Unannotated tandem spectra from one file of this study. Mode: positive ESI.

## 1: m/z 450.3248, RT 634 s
133.0888|33.7 151.0995|13.8 291.1425|17.2 301.2813|14.8 392.2895|17.5 397.3196|22.2
405.1825|20.9 435.3709|100.0 435.3742|40.4 436.3738|31.0

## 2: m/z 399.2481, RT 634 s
101.0962|30.6 101.0978|47.9 199.0751|100.0 199.0774|58.8 295.1930|33.0 299.1593|42.1
299.1621|30.2 299.1648|53.1 299.1675|92.8 399.2528|39.2

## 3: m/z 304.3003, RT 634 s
212.2402|14.9 304.3034|100.0

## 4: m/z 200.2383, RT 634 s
115.1311|2.1 116.1456|5.1 200.2407|100.0

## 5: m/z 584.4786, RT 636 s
151.0995|25.2 185.0847|35.7 217.1256|25.0 371.2278|42.4 371.2309|49.6 567.4407|26.8
567.4558|42.0 584.4723|100.0 584.4761|68.7 584.4799|46.4

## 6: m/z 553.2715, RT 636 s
102.0934|7.1 133.0870|5.7 305.1006|6.5 473.3139|5.6 473.3208|7.2 473.3242|15.8
475.3238|7.4 553.2711|100.0 553.2748|53.0 553.2785|37.2

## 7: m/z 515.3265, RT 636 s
133.0870|8.2 239.1498|22.1 435.3643|29.4 435.3676|46.4 435.3709|100.0 435.3742|43.6
435.3775|14.1 436.3705|8.8 436.3738|18.1 436.3771|9.7

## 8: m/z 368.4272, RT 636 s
199.1889|3.6 368.4229|16.0 368.4259|68.4 368.4290|100.0 368.4320|29.3

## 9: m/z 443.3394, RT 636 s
136.9244|36.0 136.9263|70.1 361.1672|49.2 361.1702|71.9 361.1732|42.0 361.1762|69.5
361.1822|52.9 379.1801|45.9 443.3369|100.0 443.3403|35.6

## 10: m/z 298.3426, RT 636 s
95.0868|63.8 121.1040|76.3 130.1608|81.3 165.1654|63.8 186.2216|100.0 240.2116|57.5
256.2662|73.7 298.3454|95.0

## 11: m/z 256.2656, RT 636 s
116.1099|4.0 256.2636|54.1 256.2662|100.0 256.2687|19.3

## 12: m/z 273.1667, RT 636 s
174.8548|100.0 214.9214|97.7 273.1664|58.4

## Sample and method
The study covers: Penicillium atramentosum, Vibrio cholerae O1 biovar El Tor
Instrument: timsTOF fleX
Preparation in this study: LC-TIMS-MS/MS and MALDI-TIMS-qTOF imaging on a timsTOF fleX; samples at 1 mg/mL in methanol.
Run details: method: timsTOF fleX
Data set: TIMSCONVERT Raw Data LC-TIMS-MS/MS MALDI-TIMS-qTOF-DD MAALDI-TIMS-qTOF-IMS
Tags: timsconvert, penicillium, vibrio cholerae
